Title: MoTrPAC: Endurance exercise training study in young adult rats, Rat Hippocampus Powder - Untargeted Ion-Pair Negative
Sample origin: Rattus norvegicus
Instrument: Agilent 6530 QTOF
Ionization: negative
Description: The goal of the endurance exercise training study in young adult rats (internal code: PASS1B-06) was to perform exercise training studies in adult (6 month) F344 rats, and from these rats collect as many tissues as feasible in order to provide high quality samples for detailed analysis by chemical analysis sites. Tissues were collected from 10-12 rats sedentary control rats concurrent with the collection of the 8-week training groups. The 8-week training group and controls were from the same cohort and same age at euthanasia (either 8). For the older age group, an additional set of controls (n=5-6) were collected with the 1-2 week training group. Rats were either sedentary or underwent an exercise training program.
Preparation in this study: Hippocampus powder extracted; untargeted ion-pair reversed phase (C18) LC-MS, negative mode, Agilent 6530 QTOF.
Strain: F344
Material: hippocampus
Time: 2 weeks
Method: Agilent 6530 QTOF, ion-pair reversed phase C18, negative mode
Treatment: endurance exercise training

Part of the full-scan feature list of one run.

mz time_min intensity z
777.413 9.59 1.5e3 -
697.043 9.59 1.4e3 -
675.062 9.59 1.3e3 -
673.054 9.59 1.2e3 -
883.474 9.60 4.1e3 1
652.341 9.60 3.9e3 1
397.087 9.60 1.5e3 -
200.056 9.60 1.5e3 -
450.031 9.60 1.3e3 -
755.094 9.62 4.6e3 1
777.075 9.62 3.9e3 1
659.112 9.62 1.9e3 1
1147.144 9.62 1.8e3 -
1169.128 9.62 1.8e3 -
974.106 9.62 1.4e3 -
839.451 9.62 1.3e3 -
402.012 9.62 1.2e3 -
886.451 9.64 4.4e3 1
1161.099 9.64 3.7e3 1
392.114 9.64 2.9e3 -
404.150 9.64 1.9e3 -
961.087 9.64 1.7e3 -
1183.075 9.64 1.7e3 1
709.031 9.64 1.5e3 -
878.051 9.64 1.5e3 -
662.049 9.64 1.4e3 -
810.050 9.65 4.1e3 1
834.087 9.65 3.0e3 -
856.069 9.65 2.3e3 -
1084.092 9.65 2.2e3 -
228.997 9.65 1.7e3 -
1106.071 9.65 1.6e3 1
547.002 9.65 1.5e3 -
832.033 9.65 1.5e3 -
1045.053 9.67 5.0e3 1
718.041 9.67 3.2e3 -
1138.369 9.67 2.7e3 -
968.043 9.67 2.2e3 1
275.017 9.67 1.7e3 -
1040.045 9.67 1.5e3 -
1191.103 9.67 1.5e3 -
207.015 9.68 6.5e3 -
1108.092 9.68 4.9e3 1
135.030 9.68 4.9e3 -
672.020 9.68 4.4e3 1
590.090 9.68 4.0e3 1
1130.076 9.68 3.6e3 1
1152.055 9.68 2.4e3 1
801.079 9.68 2.3e3 1
548.978 9.68 1.5e3 -
715.983 9.68 1.2e3 -
526.997 9.70 4.8e3 1
962.067 9.70 3.0e3 1
694.003 9.70 2.7e3 -
740.021 9.70 2.4e3 -
358.055 9.70 1.7e3 -
325.071 9.70 1.4e3 -
950.994 9.70 1.4e3 -
823.058 9.70 1.3e3 -
789.376 9.70 1.2e3 -
632.998 9.70 1.2e3 -
868.000 9.72 5.5e3 1
929.006 9.72 4.2e3 1
678.096 9.72 3.1e3 1
716.109 9.72 2.6e3 1
115.004 9.72 2.3e3 -
138.971 9.72 2.2e3 -
790.076 9.72 1.8e3 -
1159.130 9.72 1.4e3 1
639.045 9.72 1.4e3 -
487.973 9.72 1.4e3 -
146.966 9.72 1.2e3 -
504.077 9.73 5.0e3 -
1098.377 9.73 4.1e3 1
463.999 9.73 3.7e3 1
628.008 9.73 3.4e3 -
1137.152 9.73 3.1e3 1
682.129 9.73 2.3e3 -
889.983 9.73 1.8e3 1
806.997 9.73 1.5e3 -
649.992 9.73 1.5e3 -
424.977 9.73 1.4e3 -
393.009 9.73 1.2e3 -
1059.353 9.73 1.2e3 -
184.986 9.75 2.9e3 -
137.038 9.75 1.9e3 -
771.414 9.75 1.4e3 1
930.476 9.77 5.9e3 1
1185.092 9.77 5.8e3 -
927.501 9.77 4.7e3 1
1146.071 9.77 2.2e3 -
369.275 9.77 2.1e3 -
282.953 9.77 2.0e3 -
561.966 9.77 1.7e3 1
195.993 9.77 1.4e3 -
1004.991 9.77 1.4e3 -
965.979 9.77 1.2e3 -
539.985 9.78 3.3e3 1
306.077 9.78 2.3e3 -
928.061 9.78 1.8e3 -
